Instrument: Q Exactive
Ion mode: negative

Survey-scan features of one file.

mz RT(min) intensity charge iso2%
144.067 8.85 5.7e4 - -
295.068 8.85 5.4e4 - -
467.086 8.85 4.3e4 - -
273.073 8.87 5.6e4 - -
338.079 8.87 5.4e5 - -
337.058 8.87 3.3e5 1 -
144.966 8.87 2.5e5 - -
157.124 8.87 2.1e5 - -
125.025 8.87 1.2e5 - -
138.020 8.87 1.2e5 - -
233.067 8.87 1.1e5 - -
331.556 8.87 1.1e5 - -
293.176 8.87 9.1e4 - -
81.046 8.87 8.4e4 - -
336.063 8.87 7.4e4 - -
127.040 8.87 5.6e4 - -
435.096 8.87 5.6e4 - -
397.061 8.87 4.8e4 - -
289.045 8.87 4.8e4 - -
351.022 8.87 4.7e4 - -
320.034 8.87 4.4e4 - -
241.218 8.87 4.3e4 - -
230.968 8.87 4.3e4 - -
276.073 8.87 4.3e4 - -
342.076 8.87 4.0e4 - -
412.092 8.87 3.8e4 - -
564.960 8.87 3.7e4 - -
369.086 8.89 3.1e5 1 -
357.068 8.89 2.3e5 - -
441.070 8.89 1.3e5 - -
413.075 8.89 6.3e4 - -
287.040 8.89 6.1e4 - -
387.079 8.89 5.4e4 - -
379.051 8.89 5.4e4 - -
345.068 8.89 4.1e4 - -
127.999 8.90 1.8e5 - -
115.077 8.90 9.4e4 - -
348.075 8.90 8.5e4 - -
171.103 8.90 7.6e4 - -
280.984 8.90 5.2e4 - -
421.012 8.90 4.4e4 - -
391.089 8.90 4.1e4 - -
375.077 8.90 4.0e4 - -
135.036 8.92 2.3e5 - -
134.989 8.92 1.9e5 - -
409.080 8.92 1.4e5 - -
368.089 8.92 1.0e5 - -
142.015 8.92 9.2e4 - -
171.067 8.92 8.0e4 - -
112.012 8.92 7.3e4 - -
164.984 8.92 6.8e4 - -
101.005 8.92 6.6e4 - -
220.179 8.92 6.0e4 - -
158.010 8.92 6.0e4 - -
200.021 8.92 5.9e4 - -
686.105 8.92 4.5e4 1 -
100.987 8.95 8.8e4 - -
666.118 8.95 8.6e4 1 -
129.092 8.95 7.2e4 - -
317.050 8.95 6.9e4 - -
302.052 8.95 6.5e4 - -
131.024 8.95 6.5e4 - -
222.999 8.95 5.8e4 - -
383.065 8.97 5.4e5 1 -
401.058 8.97 4.4e5 1 -
166.055 8.97 2.8e5 - -
319.032 8.97 2.3e5 - -
381.049 8.97 1.5e5 - -
381.032 8.97 1.2e5 - -
266.060 8.97 8.8e4 - -
145.033 8.97 7.1e4 - -
144.996 8.97 7.1e4 - -
269.015 8.97 6.6e4 - -
441.051 8.97 6.5e4 - -
405.030 8.97 6.0e4 - -
100.041 8.97 5.4e4 - -
217.036 8.97 5.2e4 - -
109.041 8.97 5.1e4 - -
361.040 8.97 4.8e4 - -
419.068 8.99 1.7e5 - -
380.065 8.99 1.2e5 1 -
381.085 8.99 1.1e5 - -
439.091 8.99 1.0e5 - -
380.049 8.99 6.4e4 - -
398.058 8.99 6.1e4 - -
408.083 8.99 4.2e4 - -
294.994 8.99 4.2e4 - -
465.070 8.99 4.1e4 - -
145.019 9.00 4.6e5 - -
352.070 9.00 4.0e5 1 -
364.058 9.00 2.4e5 - -
382.081 9.00 2.2e5 - -
277.057 9.00 2.0e5 - -
351.074 9.00 2.0e5 - -
143.108 9.00 1.8e5 - -
334.059 9.00 1.7e5 1 -
172.026 9.00 1.3e5 - -
145.051 9.00 1.0e5 - -
247.046 9.00 9.9e4 - -
379.033 9.00 9.0e4 - -
145.024 9.00 8.5e4 - -
364.070 9.00 7.6e4 - -
408.048 9.00 7.1e4 - -
333.063 9.00 5.4e4 - -
118.023 9.00 5.0e4 - -
425.074 9.00 4.8e4 - -
344.044 9.00 4.1e4 - -
399.025 9.00 3.9e4 - -
453.070 9.00 3.9e4 - -
483.081 9.00 3.8e4 - -
409.044 9.02 2.9e5 1 -
426.071 9.02 7.0e4 - -
145.009 9.02 3.2e5 - -
408.060 9.02 3.2e5 - -
148.033 9.02 2.5e5 - -
238.979 9.02 1.4e5 - -
203.020 9.02 1.3e5 - -
427.055 9.02 1.3e5 - -
80.965 9.02 1.2e5 - -
191.039 9.02 8.0e4 - -
330.048 9.02 7.1e4 - -
129.039 9.02 6.2e4 - -
171.030 9.02 6.1e4 - -
406.045 9.02 6.1e4 - -
100.988 9.02 6.1e4 - -
538.084 9.02 6.0e4 - -
281.058 9.02 5.6e4 - -
424.055 9.02 4.0e4 - -
487.095 9.02 4.0e4 - -
425.087 9.04 5.6e4 - -
102.020 9.05 3.7e5 - -
219.176 9.05 2.9e5 - -
95.980 9.05 1.3e5 - -
113.036 9.05 1.1e5 - -
209.990 9.05 9.6e4 - -
333.045 9.05 8.8e4 - -
343.029 9.05 8.5e4 - -
329.033 9.05 8.3e4 - -
363.057 9.05 6.4e4 - -
185.082 9.05 6.3e4 - -
256.237 9.05 5.9e4 - -
207.034 9.05 5.2e4 - -
320.076 9.05 5.0e4 - -
249.062 9.05 4.9e4 - -
254.249 9.05 4.2e4 - -
375.058 9.05 4.1e4 - -
341.074 9.07 2.7e5 1 -
397.026 9.07 6.3e4 - -
441.090 9.07 5.5e4 1 -
339.058 9.07 4.7e5 1 -
145.062 9.07 3.9e5 - -
119.035 9.07 2.9e5 - -
76.970 9.07 2.7e5 - -
278.999 9.07 2.2e5 - -
379.070 9.07 1.8e5 - -
212.021 9.07 1.6e5 - -
435.079 9.07 1.4e5 - -
232.984 9.07 1.4e5 - -
199.171 9.07 1.3e5 - -
391.069 9.07 1.3e5 - -
130.999 9.07 1.2e5 - -
371.084 9.07 1.2e5 - -
132.868 9.07 1.0e5 - -
251.078 9.07 9.6e4 - -
233.155 9.07 7.8e4 - -
259.046 9.07 6.3e4 - -
587.050 9.07 6.0e4 - -
377.018 9.07 5.9e4 - -
230.987 9.07 5.8e4 - -
698.084 9.07 5.4e4 1 -
409.064 9.07 5.0e4 - -
234.981 9.07 4.9e4 - -
411.079 9.07 4.9e4 - -
377.054 9.07 4.8e4 - -
378.074 9.07 4.8e4 - -
295.068 9.07 4.8e4 - -
478.089 9.07 4.7e4 - -
327.018 9.07 4.3e4 - -
294.084 9.07 4.3e4 - -
348.030 9.07 4.0e4 - -
521.079 9.07 4.0e4 - -
389.034 9.09 2.0e5 - -
327.034 9.09 1.3e5 1 -
245.031 9.10 5.4e5 1 -
392.052 9.10 5.2e5 - -
662.105 9.10 5.2e5 1 -
540.054 9.10 3.2e5 1 -
390.049 9.10 3.1e5 1 -
357.028 9.10 2.5e5 - -
449.075 9.10 2.5e5 1 -
305.052 9.10 2.2e5 - -
389.054 9.10 1.9e5 - -
321.081 9.10 1.5e5 - -
407.045 9.10 1.5e5 - -
235.046 9.10 1.1e5 - -
461.075 9.10 8.5e4 - -
356.032 9.10 8.2e4 - -
421.064 9.10 8.0e4 - -
445.081 9.10 8.0e4 - -
335.009 9.10 7.9e4 - -
